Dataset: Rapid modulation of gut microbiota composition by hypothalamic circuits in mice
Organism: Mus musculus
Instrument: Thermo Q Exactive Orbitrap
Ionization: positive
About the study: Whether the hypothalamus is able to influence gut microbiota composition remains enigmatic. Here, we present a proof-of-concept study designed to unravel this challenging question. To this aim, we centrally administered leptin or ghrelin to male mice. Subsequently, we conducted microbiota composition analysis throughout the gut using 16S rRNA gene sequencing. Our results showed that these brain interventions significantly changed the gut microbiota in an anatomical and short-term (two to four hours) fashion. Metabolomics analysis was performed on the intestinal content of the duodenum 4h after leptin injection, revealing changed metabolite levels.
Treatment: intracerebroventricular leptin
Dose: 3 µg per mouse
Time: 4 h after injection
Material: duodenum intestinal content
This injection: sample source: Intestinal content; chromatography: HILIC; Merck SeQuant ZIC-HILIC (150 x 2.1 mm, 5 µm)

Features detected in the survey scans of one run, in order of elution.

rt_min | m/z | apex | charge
2.30 | 141.1022 | 6.2e5 | -
2.30 | 320.1270 | 4.4e5 | -
2.30 | 332.1812 | 3.9e5 | -
2.30 | 329.1525 | 3.5e5 | -
2.30 | 250.0931 | 3.4e5 | -
2.30 | 361.1965 | 2.3e5 | -
2.30 | 226.1184 | 1.6e5 | -
2.30 | 455.2495 | 9.3e4 | -
2.30 | 81.0643 | 4.8e4 | -
2.30 | 209.1383 | 3.4e4 | -
2.30 | 123.0917 | 3.1e4 | -
2.36 | 413.2755 | 1.1e6 | 1
2.36 | 836.5430 | 7.9e5 | 1
2.36 | 217.1182 | 7.5e5 | -
2.36 | 496.3125 | 5.2e5 | 1
2.36 | 435.1905 | 4.4e5 | -
2.36 | 340.2302 | 2.6e5 | -
2.36 | 330.2019 | 2.3e5 | -
2.36 | 277.0849 | 1.9e5 | -
2.36 | 335.1809 | 1.6e5 | -
2.36 | 189.1234 | 1.0e5 | -
2.36 | 282.1193 | 9.1e4 | -
2.36 | 126.0913 | 7.4e4 | -
2.36 | 385.2725 | 5.3e4 | -
2.36 | 246.0972 | 4.7e4 | -
2.36 | 394.1966 | 4.2e4 | -
2.36 | 178.1226 | 3.8e4 | -
2.36 | 521.5115 | 3.7e4 | -
2.41 | 144.9821 | 1.4e6 | -
2.41 | 100.0756 | 1.3e6 | -
2.41 | 427.2548 | 6.5e5 | 1
2.41 | 358.1970 | 2.9e5 | -
2.41 | 162.0760 | 2.4e5 | -
2.41 | 445.2653 | 2.1e5 | -
2.41 | 415.2547 | 1.8e5 | -
2.41 | 392.1910 | 1.8e5 | -
2.41 | 258.1446 | 1.8e5 | -
2.41 | 812.5435 | 1.5e5 | -
2.41 | 468.2815 | 1.5e5 | -
2.41 | 583.2907 | 1.4e5 | -
2.41 | 457.2655 | 1.2e5 | -
2.41 | 234.0793 | 1.0e5 | -
2.41 | 544.3130 | 8.6e4 | -
2.41 | 366.1754 | 8.5e4 | -
2.41 | 429.2338 | 8.2e4 | -
2.41 | 374.1627 | 6.2e4 | -
2.41 | 514.3224 | 5.2e4 | -
2.41 | 448.2533 | 4.3e4 | -
2.41 | 242.1385 | 4.2e4 | -
2.41 | 167.0813 | 4.2e4 | -
2.41 | 274.1104 | 3.5e4 | -
2.41 | 160.0968 | 3.2e4 | -
2.41 | 90.0943 | 2.8e4 | -
2.46 | 359.1920 | 6.2e5 | 1
2.46 | 180.0879 | 3.0e5 | -
2.46 | 486.2920 | 2.1e5 | -
2.46 | 376.2186 | 1.9e5 | -
2.46 | 450.2694 | 8.9e4 | -
2.46 | 287.1599 | 8.3e4 | -
2.46 | 557.3615 | 8.1e4 | -
2.46 | 182.0812 | 5.0e4 | -
2.46 | 383.2286 | 4.8e4 | -
2.46 | 156.1383 | 3.1e4 | -
2.52 | 123.0854 | 1.0e6 | -
2.52 | 72.0809 | 5.5e5 | -
2.52 | 256.1289 | 5.2e5 | -
2.52 | 362.1375 | 1.9e5 | -
2.52 | 161.0920 | 1.7e5 | -
2.52 | 540.3385 | 1.5e5 | 1
2.52 | 388.1531 | 1.0e5 | -
2.52 | 482.3291 | 1.0e5 | -
2.52 | 434.2375 | 6.6e4 | -
2.58 | 357.2128 | 7.0e5 | 1
2.58 | 529.2940 | 6.5e5 | 1
2.58 | 150.0580 | 4.5e5 | -
2.58 | 272.1602 | 4.1e5 | -
2.58 | 484.3129 | 3.6e5 | 1
2.58 | 147.0764 | 2.7e5 | -
2.58 | 524.3442 | 2.4e5 | -
2.58 | 790.5579 | 2.3e5 | 1
2.58 | 185.0920 | 1.8e5 | -
2.58 | 459.2809 | 1.5e5 | -
2.58 | 337.2726 | 9.4e4 | -
2.58 | 346.1428 | 9.2e4 | -
2.58 | 133.0760 | 7.7e4 | -
2.58 | 626.3886 | 6.2e4 | -
2.58 | 182.9852 | 5.3e4 | -
2.58 | 223.1692 | 5.2e4 | -
2.58 | 86.0235 | 5.0e4 | -
2.58 | 300.2896 | 4.1e4 | -
2.58 | 385.2077 | 4.1e4 | -
2.58 | 114.0620 | 3.8e4 | -
2.58 | 94.0621 | 2.7e4 | -
2.63 | 403.2184 | 1.5e6 | 1
2.63 | 276.1010 | 5.7e5 | -
2.63 | 84.0574 | 5.3e5 | -
2.63 | 498.3265 | 4.7e5 | 1
2.63 | 371.2284 | 4.6e5 | 1
2.63 | 105.0423 | 4.1e5 | -
2.63 | 64.0160 | 4.1e5 | -
2.63 | 512.3076 | 3.9e5 | -
2.63 | 321.1111 | 3.9e5 | -
2.63 | 788.5431 | 3.3e5 | 1
2.63 | 118.0685 | 2.1e5 | -
2.63 | 226.1436 | 1.9e5 | -
2.63 | 303.1547 | 1.8e5 | -
2.63 | 442.2653 | 1.8e5 | -
2.63 | 114.0550 | 1.7e5 | -
2.63 | 375.1693 | 1.6e5 | -
2.63 | 146.0270 | 1.5e5 | -
2.63 | 202.1073 | 1.5e5 | -
2.63 | 769.4805 | 1.5e5 | -
2.63 | 332.1635 | 1.3e5 | -
2.63 | 284.1602 | 1.3e5 | -
2.63 | 344.1812 | 1.2e5 | -
2.63 | 348.1471 | 9.0e4 | -
2.63 | 431.2493 | 8.3e4 | -
2.63 | 130.0611 | 8.1e4 | -
2.63 | 666.3842 | 7.2e4 | -
2.63 | 315.1369 | 6.6e4 | -
2.63 | 471.2231 | 6.4e4 | -
2.63 | 548.3248 | 5.2e4 | -
2.63 | 534.3089 | 4.7e4 | -
2.63 | 137.0709 | 4.1e4 | -
2.63 | 87.0552 | 3.5e4 | -
2.63 | 326.2071 | 3.5e4 | -
2.63 | 97.0396 | 3.1e4 | -
2.63 | 463.2201 | 3.0e4 | -
2.68 | 498.2883 | 8.5e5 | 1
2.68 | 189.0869 | 7.5e5 | -
2.68 | 205.0641 | 3.8e5 | -
2.68 | 411.2598 | 2.2e5 | -
2.68 | 513.2974 | 2.0e5 | 1
2.68 | 173.0848 | 1.6e5 | -
2.68 | 139.0501 | 1.6e5 | -
2.68 | 276.1260 | 1.4e5 | -
2.68 | 263.0846 | 1.3e5 | -
2.68 | 397.2439 | 1.2e5 | -
2.68 | 389.1847 | 1.0e5 | -
2.68 | 327.1006 | 9.4e4 | -
2.68 | 628.4052 | 9.2e4 | -
2.68 | 262.1282 | 6.5e4 | -
2.68 | 318.1655 | 6.3e4 | -
2.68 | 142.0863 | 6.1e4 | -
2.68 | 71.0604 | 4.0e4 | -
2.68 | 443.2494 | 4.0e4 | -
2.68 | 123.0590 | 3.7e4 | -
2.68 | 459.2440 | 3.4e4 | -
2.68 | 144.1747 | 3.1e4 | -
2.68 | 231.1702 | 3.0e4 | -
2.68 | 68.0496 | 3.0e4 | -
2.68 | 144.0807 | 2.9e4 | -
2.74 | 466.3159 | 1.1e6 | 1
2.74 | 152.0541 | 2.2e5 | -
2.74 | 367.1530 | 2.1e5 | -
2.74 | 132.0477 | 1.4e5 | -
2.74 | 282.0825 | 1.0e5 | -
2.79 | 331.2047 | 1.3e6 | 1
2.79 | 416.2134 | 1.3e6 | 1
2.79 | 130.0499 | 9.2e5 | -
2.79 | 294.2059 | 5.8e5 | -
2.79 | 433.2402 | 4.7e5 | -
2.79 | 316.1863 | 3.3e5 | 1
2.79 | 245.0951 | 2.2e5 | -
2.79 | 300.1915 | 2.2e5 | -
2.79 | 388.2071 | 1.7e5 | -
2.79 | 438.2695 | 1.7e5 | 1
2.79 | 346.1965 | 1.1e5 | -
2.79 | 171.0762 | 8.9e4 | -
2.79 | 718.5366 | 6.6e4 | -
2.79 | 70.0652 | 6.1e4 | -
2.79 | 282.2789 | 5.0e4 | -
2.79 | 117.1022 | 4.0e4 | -
2.79 | 251.1850 | 3.8e4 | -
2.79 | 151.0866 | 3.0e4 | -
2.85 | 325.2116 | 1.6e6 | 1
2.85 | 84.0807 | 1.6e6 | -
2.85 | 162.0506 | 1.4e6 | -
2.85 | 184.0603 | 1.2e6 | 1
2.85 | 74.0964 | 1.1e6 | 1
2.85 | 228.0863 | 9.9e5 | -
2.85 | 482.2939 | 6.8e5 | 1
2.85 | 72.0808 | 6.4e5 | 1
2.85 | 661.3551 | 5.9e5 | 1
2.85 | 162.0485 | 5.8e5 | -
2.85 | 162.0037 | 5.0e5 | -
2.85 | 510.3283 | 4.5e5 | 1
2.85 | 201.1232 | 3.6e5 | -
2.85 | 162.1124 | 3.3e5 | -
2.85 | 659.3388 | 3.2e5 | -
2.85 | 627.3674 | 3.0e5 | 1
2.85 | 378.1686 | 2.3e5 | -
2.85 | 350.1704 | 2.3e5 | -
2.85 | 175.1072 | 1.5e5 | -
2.85 | 199.1075 | 1.4e5 | -
2.85 | 518.2818 | 1.4e5 | -
2.85 | 229.1181 | 9.8e4 | -
2.85 | 415.2185 | 9.0e4 | -
2.85 | 403.2005 | 8.3e4 | -
2.85 | 327.1658 | 7.5e4 | -
